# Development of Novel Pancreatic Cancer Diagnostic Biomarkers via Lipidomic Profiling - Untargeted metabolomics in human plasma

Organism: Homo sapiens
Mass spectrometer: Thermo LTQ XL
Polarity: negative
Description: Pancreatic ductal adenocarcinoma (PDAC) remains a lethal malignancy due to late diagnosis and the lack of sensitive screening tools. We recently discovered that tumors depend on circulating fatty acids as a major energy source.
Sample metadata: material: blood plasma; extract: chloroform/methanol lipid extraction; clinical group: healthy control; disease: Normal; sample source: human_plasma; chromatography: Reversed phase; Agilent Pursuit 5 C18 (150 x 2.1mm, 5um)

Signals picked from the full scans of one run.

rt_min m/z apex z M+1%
0.22 91.0 1.1e6 - -
0.47 91.0 1.9e6 - -
0.59 91.0 5.7e5 - -
0.91 173.1 8.6e4 - -
1.01 160.8 9.8e5 - -
1.01 162.8 9.3e5 - -
1.01 197.8 6.5e5 - -
1.01 156.9 2.1e5 - -
1.04 94.9 2.3e6 - -
1.04 150.9 1.9e6 - -
1.04 92.9 1.8e6 - -
1.04 152.9 1.7e6 - -
1.04 268.8 1.4e6 - -
1.04 210.8 1.0e6 - -
1.04 266.8 8.9e5 - -
1.04 270.8 8.5e5 - -
1.04 208.8 8.3e5 - -
1.04 154.9 6.1e5 - -
1.04 81.0 5.0e5 - -
1.04 212.8 4.8e5 - -
1.04 96.9 4.4e5 - -
1.05 215.0 4.5e6 - -
1.05 217.0 1.4e6 - -
1.05 173.0 4.5e5 - -
1.11 218.9 4.2e5 - -
1.11 220.9 3.7e5 - -
1.11 278.8 3.4e5 - -
1.16 296.9 2.7e5 - -
1.16 170.9 5.3e5 - -
1.16 228.9 4.6e5 - -
1.18 179.1 2.3e6 - -
1.18 225.1 1.8e6 - -
1.18 209.1 6.1e5 - -
1.18 238.9 5.8e5 - -
1.18 199.0 3.1e5 - -
1.18 230.9 2.9e5 - -
1.18 306.9 2.4e5 - -
1.19 113.0 3.6e6 - -
1.19 103.0 2.2e6 - -
1.19 105.0 7.9e5 - -
1.19 129.0 3.5e5 - -
1.21 181.0 5.7e5 - -
1.22 249.0 4.1e5 - -
1.22 157.0 2.9e5 - -
1.22 89.0 4.5e5 - -
1.26 420.2 3.6e5 - -
1.27 147.0 2.3e5 - -
1.30 150.9 4.7e5 - -
1.30 167.0 4.5e5 - -
1.30 268.9 3.3e5 - -
1.30 210.8 2.9e5 - -
1.30 270.8 2.1e5 - -
1.30 266.8 1.8e5 - -
1.31 152.9 4.4e5 - -
1.34 367.2 7.2e5 - -
1.35 129.1 5.9e5 - -
1.36 162.8 1.1e6 - -
1.40 197.8 8.1e5 - -
1.43 369.2 4.5e5 - -
1.43 199.8 3.6e5 - -
1.44 160.8 1.1e6 - -
1.44 164.8 3.5e5 - -
1.45 195.8 5.8e5 - -
1.58 154.9 1.5e5 - -
1.67 213.0 1.3e5 - -
1.68 410.2 5.5e6 1 23
1.68 420.2 4.4e6 1 24
1.68 412.2 1.7e6 1 21
1.68 344.0 3.2e5 - -
1.75 374.2 4.6e5 - -
1.78 239.1 5.8e5 - -
1.80 91.0 1.4e6 - -
1.80 213.0 2.3e5 - -
1.91 271.8 1.6e5 - -
1.93 210.8 1.2e5 - -
1.94 269.8 1.6e5 - -
1.94 154.9 1.4e5 - -
1.98 185.1 1.4e5 - -
2.03 293.2 8.4e5 1 17
2.03 329.2 3.4e5 - -
2.06 191.1 4.1e5 - -
2.12 164.9 1.7e5 - -
2.29 255.8 2.4e5 - -
2.29 187.1 1.3e5 - -
2.30 221.8 1.1e5 - -
2.31 257.8 2.3e5 - -
2.31 219.8 1.6e5 - -
2.41 169.0 9.9e4 - -
2.45 267.1 1.8e5 - -
2.46 91.0 5.5e5 - -
2.46 105.0 1.8e5 - -
2.46 164.9 1.6e5 - -
2.46 173.1 6.6e4 - -
2.47 448.3 1.2e5 - -
2.56 91.0 7.7e5 - -
2.56 103.0 5.4e5 - -
2.56 481.3 6.8e4 - -
2.56 173.1 6.4e4 - -
2.60 265.1 2.6e5 - -
2.66 297.2 9.4e4 - -
